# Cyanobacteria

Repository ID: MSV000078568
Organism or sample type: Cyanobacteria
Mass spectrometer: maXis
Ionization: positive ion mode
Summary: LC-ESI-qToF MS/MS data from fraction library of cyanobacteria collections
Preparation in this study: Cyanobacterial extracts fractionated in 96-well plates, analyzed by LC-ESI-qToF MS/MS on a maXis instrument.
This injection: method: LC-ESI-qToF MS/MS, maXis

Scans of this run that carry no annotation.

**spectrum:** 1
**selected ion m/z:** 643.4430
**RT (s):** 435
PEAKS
    (137.030 | 20.3)
    (154.034 | 21.8)
    (182.044 | 19.5)
    (189.126 | 19.5)
    (191.066 | 19.5)
    (191.103 | 26.3)
    (215.087 | 20.3)
    (235.130 | 30.5)
    (247.127 | 28.2)
    (248.145 | 21.4)
    (254.211 | 21.4)
    (275.126 | 100.0)
    (275.207 | 25.2)
    (276.123 | 41.7)
    (277.144 | 21.1)
    (290.101 | 23.3)
    (331.181 | 27.8)
    (332.203 | 27.1)
    (334.207 | 53.0)
    (351.311 | 20.7)
    (366.201 | 19.2)
    (369.086 | 19.2)
    (429.724 | 22.2)
    (475.301 | 22.9)
    (628.294 | 23.3)
    (635.798 | 21.1)
    (640.402 | 25.2)
    (641.403 | 47.0)
END

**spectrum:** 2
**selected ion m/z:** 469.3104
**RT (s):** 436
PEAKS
    (128.061 | 44.1)
    (134.886 | 59.8)
    (155.030 | 83.3)
    (164.112 | 64.7)
    (181.092 | 46.1)
    (196.062 | 52.9)
    (197.091 | 57.8)
    (216.060 | 46.1)
    (251.124 | 71.6)
    (262.096 | 46.1)
    (288.078 | 47.1)
    (299.196 | 47.1)
    (305.237 | 50.0)
    (355.138 | 52.0)
    (377.069 | 51.0)
    (398.141 | 47.1)
    (425.214 | 46.1)
    (431.227 | 45.1)
    (431.708 | 54.9)
    (434.110 | 51.0)
    (436.234 | 49.0)
    (437.259 | 100.0)
    (438.275 | 64.7)
    (438.382 | 45.1)
    (460.310 | 46.1)
    (466.532 | 66.7)
    (467.245 | 46.1)
    (467.533 | 53.9)
END

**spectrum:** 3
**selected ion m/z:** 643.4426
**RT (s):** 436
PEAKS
    (105.083 | 11.4)
    (151.076 | 10.4)
    (163.111 | 9.7)
    (191.101 | 32.7)
    (227.092 | 10.4)
    (239.099 | 10.1)
    (243.136 | 9.5)
    (247.128 | 17.0)
    (248.140 | 13.2)
    (273.196 | 12.0)
    (275.123 | 100.0)
    (276.128 | 22.4)
    (277.139 | 37.1)
    (277.234 | 9.9)
    (278.143 | 10.8)
    (317.213 | 29.4)
    (331.264 | 9.7)
    (332.188 | 15.1)
    (333.205 | 15.1)
    (334.209 | 23.4)
    (409.197 | 10.4)
    (425.128 | 9.7)
    (452.660 | 9.7)
    (476.240 | 10.1)
    (484.660 | 11.4)
    (585.255 | 10.1)
    (641.386 | 11.8)
    (641.419 | 18.6)
END

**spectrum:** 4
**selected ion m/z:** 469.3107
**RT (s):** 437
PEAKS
    (105.068 | 51.9)
    (107.082 | 49.0)
    (129.067 | 44.2)
    (155.031 | 63.5)
    (160.090 | 43.3)
    (163.032 | 52.9)
    (165.054 | 43.3)
    (171.060 | 43.3)
    (251.122 | 75.0)
    (254.103 | 47.1)
    (264.098 | 50.0)
    (278.215 | 47.1)
    (287.143 | 46.2)
    (296.146 | 55.8)
    (305.128 | 46.2)
    (306.134 | 45.2)
    (307.110 | 43.3)
    (314.136 | 50.0)
    (319.133 | 47.1)
    (333.157 | 50.0)
    (383.263 | 43.3)
    (420.085 | 50.0)
    (428.087 | 46.2)
    (430.198 | 45.2)
    (437.268 | 58.7)
    (439.259 | 44.2)
    (466.536 | 67.3)
    (467.535 | 100.0)
END

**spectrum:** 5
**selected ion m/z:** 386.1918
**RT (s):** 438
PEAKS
    (107.084 | 21.6)
    (131.085 | 10.6)
    (160.089 | 23.2)
    (187.081 | 12.4)
    (196.062 | 23.0)
    (197.038 | 9.8)
    (198.060 | 20.4)
    (202.084 | 9.8)
    (211.063 | 12.0)
    (221.112 | 9.4)
    (241.091 | 9.4)
    (244.176 | 10.0)
    (265.231 | 10.0)
    (285.141 | 15.3)
    (295.188 | 9.4)
    (302.682 | 9.6)
    (311.254 | 45.6)
    (314.224 | 9.6)
    (324.327 | 9.8)
    (350.202 | 100.0)
    (351.204 | 36.9)
    (351.266 | 11.8)
    (352.200 | 50.1)
    (353.203 | 15.1)
    (369.740 | 11.2)
    (383.274 | 13.2)
    (384.100 | 12.4)
    (384.691 | 10.8)
END

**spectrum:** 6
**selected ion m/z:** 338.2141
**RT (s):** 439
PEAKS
    (65.079 | 6.2)
    (95.086 | 5.5)
    (105.022 | 5.4)
    (105.073 | 7.8)
    (109.096 | 11.3)
    (122.988 | 6.0)
    (128.139 | 6.1)
    (140.149 | 6.3)
    (149.099 | 6.2)
    (153.185 | 6.5)
    (170.152 | 11.6)
    (181.054 | 5.4)
    (183.117 | 5.5)
    (222.060 | 5.5)
    (222.153 | 5.8)
    (226.118 | 6.1)
    (231.116 | 5.7)
    (235.128 | 5.8)
    (237.146 | 5.5)
    (245.097 | 5.8)
    (277.211 | 6.4)
    (294.036 | 6.3)
    (302.222 | 100.0)
    (303.221 | 14.5)
    (304.152 | 5.6)
    (304.220 | 14.5)
    (315.159 | 6.1)
    (319.221 | 11.9)
END

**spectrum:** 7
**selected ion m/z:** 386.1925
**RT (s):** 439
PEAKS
    (103.050 | 8.3)
    (105.069 | 7.0)
    (112.016 | 6.8)
    (160.085 | 6.2)
    (176.983 | 6.6)
    (189.095 | 6.4)
    (190.093 | 6.8)
    (196.065 | 18.2)
    (205.984 | 6.2)
    (228.163 | 6.3)
    (259.162 | 6.6)
    (285.144 | 15.6)
    (301.112 | 7.8)
    (301.170 | 6.4)
    (311.255 | 44.7)
    (311.298 | 6.6)
    (319.218 | 6.6)
    (343.225 | 7.9)
    (349.176 | 9.4)
    (350.200 | 100.0)
    (351.202 | 12.9)
    (352.194 | 19.2)
    (353.212 | 8.2)
    (369.239 | 7.0)
    (373.257 | 7.7)
    (383.276 | 6.7)
    (384.171 | 7.3)
    (384.276 | 10.0)
END

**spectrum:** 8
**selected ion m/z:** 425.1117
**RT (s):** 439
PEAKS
    (101.006 | 2.3)
    (109.101 | 2.6)
    (131.948 | 2.3)
    (153.094 | 2.5)
    (157.036 | 2.5)
    (167.051 | 2.4)
    (194.048 | 2.9)
    (205.200 | 2.5)
    (239.185 | 3.6)
    (262.218 | 3.1)
    (265.753 | 2.5)
    (288.933 | 2.6)
    (300.184 | 2.5)
    (350.304 | 2.3)
    (354.702 | 2.9)
    (356.117 | 2.3)
    (357.222 | 2.5)
    (383.216 | 2.5)
    (387.120 | 100.0)
    (388.122 | 26.7)
    (389.117 | 94.9)
    (390.089 | 6.3)
    (390.121 | 9.9)
    (391.116 | 14.3)
    (392.089 | 3.0)
    (416.281 | 2.7)
    (422.089 | 4.1)
    (423.097 | 13.5)
END

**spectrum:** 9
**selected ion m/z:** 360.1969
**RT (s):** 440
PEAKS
    (95.085 | 2.3)
    (101.015 | 2.1)
    (115.027 | 2.1)
    (119.084 | 3.3)
    (156.084 | 2.2)
    (156.173 | 7.4)
    (163.007 | 2.7)
    (175.010 | 2.3)
    (219.068 | 2.8)
    (231.207 | 3.5)
    (262.766 | 2.5)
    (263.842 | 2.1)
    (268.195 | 2.1)
    (288.229 | 3.1)
    (289.254 | 2.1)
    (294.221 | 3.2)
    (317.147 | 2.6)
    (320.190 | 5.5)
    (322.185 | 2.9)
    (324.206 | 100.0)
    (324.288 | 19.0)
    (325.207 | 13.8)
    (325.290 | 6.1)
    (326.205 | 18.1)
    (326.289 | 2.8)
    (327.210 | 4.4)
    (339.222 | 2.2)
    (342.229 | 2.1)
END

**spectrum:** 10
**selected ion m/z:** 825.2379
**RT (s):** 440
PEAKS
    (311.257 | 2.0)
    (387.120 | 100.0)
    (388.123 | 15.0)
    (389.118 | 65.5)
    (390.120 | 9.0)
    (391.113 | 9.0)
    (423.097 | 53.3)
    (424.100 | 11.6)
    (425.095 | 51.6)
    (426.097 | 11.8)
    (427.090 | 20.6)
    (428.099 | 2.2)
END

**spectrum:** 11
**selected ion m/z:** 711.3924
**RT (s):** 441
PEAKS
    (142.981 | 2.6)
    (145.060 | 2.8)
    (165.125 | 2.2)
    (167.098 | 2.9)
    (198.190 | 2.6)
    (248.750 | 2.3)
    (275.932 | 2.3)
    (277.173 | 2.4)
    (299.164 | 2.5)
    (311.255 | 100.0)
    (311.311 | 5.2)
    (312.256 | 14.3)
    (350.211 | 2.6)
    (387.121 | 57.9)
    (388.126 | 12.0)
    (389.118 | 46.2)
    (390.117 | 6.3)
    (391.112 | 4.8)
    (398.097 | 2.4)
    (423.097 | 52.0)
    (423.661 | 2.8)
    (424.100 | 14.1)
    (425.092 | 38.4)
    (426.095 | 12.5)
    (427.092 | 10.1)
    (475.202 | 2.7)
    (691.790 | 2.6)
    (709.316 | 2.5)
END

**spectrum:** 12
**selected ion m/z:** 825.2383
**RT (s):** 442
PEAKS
    (387.086 | 100.0)
    (388.088 | 18.0)
    (389.083 | 62.6)
    (390.086 | 8.3)
    (391.080 | 7.5)
    (423.060 | 71.1)
    (424.064 | 12.9)
    (425.057 | 63.8)
    (426.059 | 11.8)
    (427.054 | 16.6)
    (428.057 | 2.4)
END

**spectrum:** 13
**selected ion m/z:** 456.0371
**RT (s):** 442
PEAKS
    (107.037 | 4.4)
    (122.045 | 3.9)
    (139.021 | 5.1)
    (151.039 | 3.8)
    (157.081 | 3.8)
    (161.079 | 3.9)
    (174.987 | 3.9)
    (177.158 | 4.3)
    (183.111 | 4.3)
    (268.200 | 4.5)
    (287.181 | 4.3)
    (335.270 | 4.1)
    (356.115 | 4.9)
    (382.115 | 4.3)
    (384.032 | 4.0)
    (388.066 | 3.9)
    (407.913 | 4.3)
    (420.004 | 100.0)
    (421.010 | 17.3)
    (422.002 | 98.4)
    (422.997 | 19.4)
    (424.002 | 15.6)
    (424.038 | 26.5)
    (428.114 | 7.9)
    (434.206 | 3.9)
    (439.334 | 4.3)
    (454.204 | 3.9)
    (454.248 | 17.7)
END

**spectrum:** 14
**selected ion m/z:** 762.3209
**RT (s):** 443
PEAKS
    (151.063 | 4.1)
    (171.055 | 3.5)
    (177.110 | 3.4)
    (203.063 | 3.4)
    (227.074 | 3.6)
    (255.109 | 3.5)
    (258.080 | 4.2)
    (261.104 | 3.7)
    (311.230 | 4.0)
    (319.195 | 6.1)
    (322.047 | 3.5)
    (326.217 | 8.2)
    (355.247 | 4.5)
    (360.148 | 3.9)
    (361.188 | 4.3)
    (387.086 | 100.0)
    (388.086 | 18.3)
    (389.083 | 58.4)
    (390.086 | 14.0)
    (391.077 | 11.5)
    (423.057 | 67.3)
    (424.060 | 10.3)
    (425.056 | 55.4)
    (425.130 | 3.8)
    (426.059 | 16.4)
    (427.053 | 26.1)
    (428.054 | 5.8)
    (740.300 | 3.7)
END

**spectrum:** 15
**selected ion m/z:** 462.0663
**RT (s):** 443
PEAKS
    (141.018 | 3.3)
    (159.005 | 4.2)
    (192.100 | 2.8)
    (352.057 | 7.2)
    (353.057 | 3.3)
    (354.052 | 6.3)
    (356.050 | 4.9)
    (362.105 | 2.9)
    (387.056 | 6.5)
    (388.026 | 10.1)
    (390.022 | 5.8)
    (391.026 | 4.0)
    (392.026 | 4.6)
    (401.998 | 3.3)
    (421.962 | 12.5)
    (422.971 | 5.5)
    (423.025 | 3.4)
    (423.996 | 70.0)
    (424.954 | 6.4)
    (424.998 | 17.6)
    (425.994 | 100.0)
    (426.994 | 22.8)
    (427.990 | 49.1)
    (428.988 | 4.4)
    (429.987 | 5.9)
    (459.259 | 6.4)
    (459.970 | 4.5)
    (460.273 | 3.3)
END

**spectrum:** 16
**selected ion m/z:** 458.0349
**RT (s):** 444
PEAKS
    (154.129 | 6.5)
    (159.086 | 7.0)
    (188.121 | 4.6)
    (223.104 | 4.1)
    (235.137 | 4.5)
    (283.156 | 6.4)
    (292.032 | 4.7)
    (352.049 | 10.2)
    (354.058 | 5.2)
    (362.121 | 4.2)
    (385.004 | 4.2)
    (387.225 | 4.7)
    (388.027 | 14.0)
    (390.025 | 7.4)
    (400.969 | 6.1)
    (419.967 | 86.7)
    (420.967 | 26.6)
    (421.963 | 83.0)
    (422.963 | 15.6)
    (423.962 | 51.7)
    (423.995 | 100.0)
    (424.963 | 7.7)
    (424.999 | 24.1)
    (425.995 | 45.9)
    (426.092 | 13.4)
    (427.977 | 5.4)
    (428.117 | 4.3)
    (455.930 | 9.9)
END

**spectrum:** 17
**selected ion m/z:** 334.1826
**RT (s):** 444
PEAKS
    (91.034 | 10.7)
    (93.051 | 11.2)
    (98.981 | 10.9)
    (105.049 | 24.9)
    (116.008 | 14.9)
    (122.959 | 12.2)
    (128.119 | 32.6)
    (129.021 | 12.2)
    (133.077 | 18.9)
    (134.948 | 19.2)
    (134.986 | 13.2)
    (136.947 | 11.7)
    (141.018 | 11.4)
    (143.031 | 11.9)
    (149.068 | 11.4)
    (151.066 | 11.2)
    (153.964 | 11.7)
    (170.121 | 28.6)
    (194.089 | 11.9)
    (195.973 | 11.2)
    (219.179 | 13.2)
    (235.086 | 100.0)
    (235.164 | 10.9)
    (292.109 | 51.8)
    (294.100 | 22.6)
    (319.175 | 10.9)
    (331.135 | 12.2)
    (331.950 | 11.9)
END

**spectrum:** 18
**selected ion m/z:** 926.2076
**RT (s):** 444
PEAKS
    (387.051 | 100.0)
    (388.053 | 22.7)
    (389.049 | 89.3)
    (390.051 | 16.4)
    (391.043 | 18.9)
    (423.020 | 50.0)
    (424.022 | 14.4)
    (425.018 | 89.2)
    (426.021 | 16.5)
    (427.016 | 36.4)
    (428.018 | 12.3)
    (444.020 | 5.1)
    (446.015 | 5.5)
    (448.035 | 10.5)
    (450.033 | 8.2)
    (452.032 | 6.5)
    (484.007 | 8.2)
    (485.007 | 4.6)
    (486.004 | 17.9)
    (487.008 | 7.7)
    (488.001 | 10.2)
    (493.003 | 8.1)
    (494.999 | 8.5)
    (519.977 | 12.5)
    (520.983 | 4.6)
    (521.972 | 21.2)
    (523.971 | 20.3)
    (525.968 | 13.8)
END

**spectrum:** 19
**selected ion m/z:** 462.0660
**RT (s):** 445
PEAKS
    (152.105 | 6.9)
    (190.117 | 18.0)
    (235.037 | 6.2)
    (271.909 | 7.8)
    (325.743 | 6.4)
    (328.108 | 6.9)
    (353.090 | 7.5)
    (354.089 | 7.5)
    (369.105 | 11.0)
    (371.089 | 7.1)
    (388.061 | 8.5)
    (389.062 | 11.5)
    (390.051 | 7.5)
    (392.060 | 9.1)
    (392.163 | 6.7)
    (422.001 | 21.3)
    (422.192 | 6.3)
    (423.003 | 7.4)
    (424.001 | 28.7)
    (424.033 | 75.9)
    (425.003 | 8.3)
    (425.037 | 34.7)
    (426.030 | 100.0)
    (427.035 | 18.9)
    (428.027 | 41.1)
    (429.029 | 13.2)
    (430.019 | 7.8)
    (460.004 | 20.4)
END

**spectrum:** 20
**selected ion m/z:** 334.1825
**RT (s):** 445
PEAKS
    (75.034 | 23.3)
    (105.060 | 26.1)
    (110.093 | 28.3)
    (111.106 | 34.5)
    (114.114 | 23.9)
    (127.020 | 30.6)
    (127.982 | 24.5)
    (128.130 | 28.3)
    (134.964 | 40.5)
    (147.030 | 27.2)
    (147.102 | 24.5)
    (163.129 | 27.2)
    (170.067 | 27.8)
    (180.816 | 30.6)
    (203.159 | 25.6)
    (204.170 | 23.9)
    (205.178 | 25.0)
    (206.117 | 23.3)
    (218.107 | 22.8)
    (235.111 | 62.8)
    (250.073 | 30.6)
    (253.081 | 34.5)
    (256.172 | 31.7)
    (263.101 | 24.5)
    (292.132 | 100.0)
    (300.167 | 36.1)
    (329.237 | 23.3)
    (332.159 | 30.0)
END

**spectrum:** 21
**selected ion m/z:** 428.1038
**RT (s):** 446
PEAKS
    (95.081 | 2.6)
    (128.999 | 3.0)
    (138.139 | 2.3)
    (154.155 | 2.3)
    (174.103 | 2.4)
    (195.203 | 2.4)
    (196.179 | 2.5)
    (212.972 | 2.3)
    (224.925 | 2.4)
    (259.202 | 2.6)
    (283.887 | 3.5)
    (297.164 | 3.1)
    (335.153 | 2.5)
    (350.202 | 2.6)
    (354.129 | 3.9)
    (354.668 | 2.4)
    (385.260 | 2.3)
    (389.122 | 6.5)
    (390.111 | 99.5)
    (391.113 | 17.6)
    (392.109 | 100.0)
    (393.113 | 22.8)
    (394.108 | 32.7)
    (395.109 | 6.4)
    (396.107 | 2.7)
    (405.064 | 2.8)
    (425.245 | 2.4)
    (426.089 | 68.4)
END

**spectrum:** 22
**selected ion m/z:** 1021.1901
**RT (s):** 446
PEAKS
    (448.118 | 34.3)
    (449.119 | 6.8)
    (450.114 | 46.4)
    (451.119 | 6.4)
    (452.108 | 14.7)
    (453.120 | 3.2)
    (480.059 | 4.4)
    (482.060 | 5.6)
    (483.055 | 3.0)
    (484.094 | 43.8)
    (485.098 | 10.3)
    (486.092 | 77.1)
    (487.094 | 22.2)
    (488.089 | 38.6)
    (489.089 | 7.4)
    (490.083 | 6.0)
    (517.048 | 3.5)
    (518.036 | 5.7)
    (519.038 | 2.9)
    (520.072 | 72.6)
    (521.070 | 10.5)
    (522.067 | 100.0)
    (523.070 | 20.1)
    (524.067 | 58.8)
    (525.068 | 21.2)
    (526.060 | 13.1)
    (527.064 | 3.5)
    (528.048 | 3.6)
END

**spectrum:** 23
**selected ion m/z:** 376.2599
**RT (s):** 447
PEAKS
    (101.002 | 67.8)
    (153.089 | 57.8)
    (162.963 | 45.6)
    (179.065 | 48.9)
    (197.040 | 45.6)
    (201.122 | 45.6)
    (204.108 | 98.9)
    (208.127 | 87.7)
    (219.045 | 45.6)
    (223.060 | 67.8)
    (231.134 | 87.7)
    (242.992 | 58.9)
    (244.042 | 48.9)
    (248.165 | 84.4)
    (281.094 | 73.3)
    (284.098 | 64.4)
    (288.348 | 45.6)
    (291.183 | 50.0)
    (302.235 | 46.7)
    (303.167 | 64.4)
    (311.250 | 54.4)
    (317.120 | 55.6)
    (327.175 | 50.0)
    (328.242 | 65.5)
    (333.189 | 51.1)
    (338.207 | 63.3)
    (341.174 | 85.5)
    (374.178 | 100.0)
END

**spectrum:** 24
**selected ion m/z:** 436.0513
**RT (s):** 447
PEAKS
    (107.084 | 11.3)
    (119.080 | 10.5)
    (127.016 | 10.3)
    (160.989 | 21.3)
    (162.991 | 17.6)
    (194.049 | 33.4)
    (207.040 | 10.3)
    (208.066 | 10.1)
    (236.061 | 19.6)
    (236.999 | 11.7)
    (267.070 | 11.1)
    (317.212 | 15.0)
    (359.049 | 17.6)
    (360.083 | 13.2)
    (392.017 | 10.3)
    (395.109 | 13.4)
    (398.057 | 31.0)
    (399.060 | 10.3)
    (400.061 | 53.2)
    (401.058 | 10.5)
    (402.090 | 100.0)
    (403.053 | 22.3)
    (403.090 | 12.6)
    (404.090 | 24.7)
    (416.086 | 10.1)
    (433.079 | 29.8)
    (434.073 | 19.6)
    (434.197 | 13.2)
END

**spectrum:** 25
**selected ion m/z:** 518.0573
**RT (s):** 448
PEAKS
    (120.090 | 6.0)
    (163.004 | 6.0)
    (169.100 | 5.6)
    (169.984 | 6.9)
    (249.227 | 6.6)
    (320.182 | 6.4)
    (373.034 | 5.7)
    (426.161 | 5.6)
    (440.072 | 6.9)
    (442.185 | 5.9)
    (448.115 | 9.2)
    (450.116 | 8.9)
    (466.766 | 6.0)
    (472.079 | 6.1)
    (477.460 | 6.6)
    (480.062 | 85.7)
    (481.070 | 16.4)
    (482.057 | 100.0)
    (483.063 | 26.8)
    (483.939 | 6.0)
    (484.063 | 72.6)
    (484.092 | 72.5)
    (485.067 | 16.8)
    (485.100 | 9.2)
    (486.087 | 33.2)
    (487.093 | 7.1)
    (499.306 | 5.8)
    (516.039 | 15.4)
END

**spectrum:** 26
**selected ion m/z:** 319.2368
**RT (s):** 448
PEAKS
    (122.129 | 46.2)
    (133.038 | 63.4)
    (140.918 | 52.7)
    (162.971 | 53.8)
    (163.106 | 37.6)
    (163.146 | 46.2)
    (169.009 | 45.2)
    (175.116 | 39.8)
    (184.117 | 47.3)
    (237.023 | 45.2)
    (240.183 | 44.1)
    (241.122 | 49.5)
    (249.080 | 47.3)
    (257.179 | 43.0)
    (273.178 | 46.2)
    (282.278 | 100.0)
    (283.280 | 61.3)
    (317.172 | 48.4)
    (317.254 | 44.1)
END

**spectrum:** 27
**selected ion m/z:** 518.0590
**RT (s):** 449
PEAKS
    (105.001 | 9.3)
    (135.078 | 8.6)
    (202.078 | 8.1)
    (208.112 | 8.9)
    (227.124 | 8.8)
    (232.070 | 10.6)
    (242.264 | 10.3)
    (245.022 | 22.9)
    (246.025 | 11.5)
    (247.019 | 14.6)
    (271.126 | 9.1)
    (326.110 | 8.9)
    (359.108 | 8.3)
    (366.367 | 8.1)
    (371.286 | 9.4)
    (391.140 | 8.9)
    (406.154 | 8.3)
    (450.127 | 13.8)
    (456.138 | 10.1)
    (479.720 | 9.1)
    (480.062 | 72.2)
    (481.066 | 36.2)
    (482.055 | 100.0)
    (483.058 | 32.5)
    (484.057 | 54.2)
    (485.054 | 10.6)
    (486.095 | 11.6)
    (516.041 | 18.2)
END

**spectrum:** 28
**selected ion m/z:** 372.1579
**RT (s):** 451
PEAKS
    (105.068 | 9.2)
    (116.026 | 9.2)
    (128.146 | 16.3)
    (129.029 | 7.9)
    (131.962 | 10.4)
    (140.114 | 8.6)
    (170.159 | 10.4)
    (180.185 | 8.1)
    (190.066 | 9.5)
    (203.098 | 8.6)
    (219.850 | 9.5)
    (220.071 | 8.1)
    (266.100 | 9.0)
    (292.261 | 28.0)
    (299.040 | 8.6)
    (303.344 | 9.3)
    (325.669 | 9.7)
    (333.158 | 9.3)
    (334.170 | 100.0)
    (335.174 | 22.3)
    (336.165 | 94.8)
    (337.170 | 14.5)
    (342.669 | 9.7)
    (351.191 | 9.0)
    (356.936 | 8.4)
    (369.127 | 13.5)
    (369.297 | 15.3)
    (370.147 | 27.6)
END

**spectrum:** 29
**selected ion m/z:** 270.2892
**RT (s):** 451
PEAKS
    (82.022 | 15.5)
    (91.056 | 13.6)
    (128.059 | 13.9)
    (150.132 | 14.5)
    (163.149 | 28.7)
    (175.150 | 13.6)
    (177.924 | 12.9)
    (184.053 | 18.1)
    (185.129 | 12.6)
    (189.923 | 14.5)
    (192.190 | 16.1)
    (194.060 | 12.9)
    (200.198 | 14.5)
    (202.039 | 15.2)
    (203.893 | 14.5)
    (205.163 | 18.1)
    (207.023 | 12.6)
    (211.048 | 18.4)
    (211.203 | 29.4)
    (229.215 | 100.0)
    (230.226 | 19.4)
    (231.223 | 12.9)
    (245.219 | 14.5)
    (247.223 | 17.1)
    (248.183 | 15.8)
    (253.076 | 17.4)
    (268.172 | 13.2)
    (268.264 | 12.9)
END

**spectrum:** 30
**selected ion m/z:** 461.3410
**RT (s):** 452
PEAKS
    (120.074 | 61.3)
    (127.036 | 100.0)
    (144.044 | 63.8)
    (163.149 | 65.0)
    (167.914 | 68.8)
    (171.060 | 56.3)
    (175.116 | 61.3)
    (180.995 | 60.0)
    (202.095 | 86.3)
    (204.115 | 58.8)
    (205.134 | 71.3)
    (229.213 | 82.5)
    (234.141 | 55.0)
    (269.138 | 65.0)
    (280.091 | 58.8)
    (331.271 | 78.8)
    (342.735 | 56.3)
    (349.292 | 66.3)
    (371.036 | 73.8)
    (379.195 | 58.8)
    (405.073 | 57.5)
    (420.768 | 67.5)
    (424.655 | 58.8)
    (428.169 | 56.3)
    (431.235 | 65.0)
    (433.117 | 60.0)
    (458.277 | 63.8)
    (458.374 | 56.3)
END
